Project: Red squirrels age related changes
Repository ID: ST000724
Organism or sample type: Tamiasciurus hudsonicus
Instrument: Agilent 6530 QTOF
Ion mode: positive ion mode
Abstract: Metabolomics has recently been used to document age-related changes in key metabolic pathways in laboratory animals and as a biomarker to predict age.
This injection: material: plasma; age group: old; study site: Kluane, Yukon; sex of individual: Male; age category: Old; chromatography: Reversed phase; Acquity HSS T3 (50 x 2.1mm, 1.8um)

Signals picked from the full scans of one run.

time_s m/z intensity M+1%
1616 99.965 1.5e4 -
1616 871.001 8.4e3 66
1616 922.276 7.8e3 -
1616 688.801 7.3e3 -
1616 899.038 5.5e3 -
1616 962.031 4.0e3 -
1616 305.071 2.8e3 -
1616 823.910 1.0e4 -
1616 666.808 4.8e3 -
1616 893.983 4.5e3 -
1616 931.082 3.1e3 -
1616 822.866 3.1e3 -
1617 873.011 3.6e3 -
1617 822.875 3.2e3 -
1617 840.899 3.0e3 -
1617 800.876 1.0e4 58
1617 932.025 5.3e3 -
1617 930.026 4.1e3 -
1618 883.004 4.3e3 -
1618 915.026 3.5e3 -
1618 924.004 3.3e3 -
1619 758.805 1.0e4 49
1619 159.992 6.2e3 -
1619 142.995 5.1e3 -
1619 143.036 3.5e3 -
1619 780.796 2.9e3 66
1619 133.933 4.9e3 -
1619 833.941 3.1e3 67
1620 879.988 5.9e3 48
1620 906.017 5.5e3 -
1620 726.833 4.1e3 60
1620 866.963 3.3e3 -
1620 369.424 1.8e4 32
1620 671.749 1.5e4 -
1620 167.022 6.5e3 -
1620 839.931 6.4e3 63
1620 917.984 4.9e3 -
1620 933.033 4.2e3 -
1621 910.991 1.7e4 -
1621 915.975 1.5e4 -
1621 934.995 7.1e3 -
1621 760.797 3.7e3 -
1621 868.981 3.4e3 -
1621 898.014 3.1e3 -
1621 101.961 5.9e3 -
1621 905.019 5.5e3 -
1621 924.013 3.3e3 -
1622 920.746 1.8e4 -
1622 369.352 1.7e4 30
1622 901.730 1.5e4 -
1622 902.797 8.7e3 -
1622 916.719 8.6e3 -
1622 814.681 3.9e3 -
1622 853.722 3.2e3 67
1622 939.750 3.0e3 -
1623 601.492 5.0e3 -
1623 705.570 7.0e3 -
1624 915.711 1.3e4 -
1624 789.681 1.1e4 58
1624 601.343 4.9e3 41
1624 872.763 3.4e3 -
1624 787.617 4.5e3 -
1624 143.032 3.1e3 -
1624 851.703 2.8e3 -
1625 788.619 5.1e3 -
1625 760.592 4.0e3 51
1625 764.182 3.2e3 -
1625 758.224 3.0e3 78
1626 786.604 8.3e3 -
1626 339.290 7.8e3 28
1626 621.547 3.9e3 44
1626 763.181 3.9e3 -
1626 961.745 3.6e3 -
1626 330.251 6.9e3 46
1626 701.515 4.6e3 58
1626 627.544 3.8e3 -
1626 652.589 3.5e3 67
1626 716.478 3.4e3 -
1626 759.602 3.1e3 -
1626 659.506 2.8e3 52
1627 666.606 1.1e4 -
1627 627.539 3.3e3 -
1627 305.018 3.2e3 -
1627 662.574 3.2e3 -
1628 693.545 8.6e3 51
1628 890.691 3.2e3 -
1628 141.959 1.4e4 -
1628 810.600 3.2e3 -
1629 169.984 6.2e3 -
1630 182.971 5.6e3 -
1630 891.711 3.7e3 -
1630 711.562 2.8e3 -
1631 914.723 3.7e3 -
1631 174.957 7.8e3 -
1631 420.320 6.0e3 67
1632 916.734 3.8e3 -
1633 815.699 5.8e3 -
1633 897.747 3.7e3 -
1633 939.737 3.1e3 -
1633 305.020 2.9e3 -
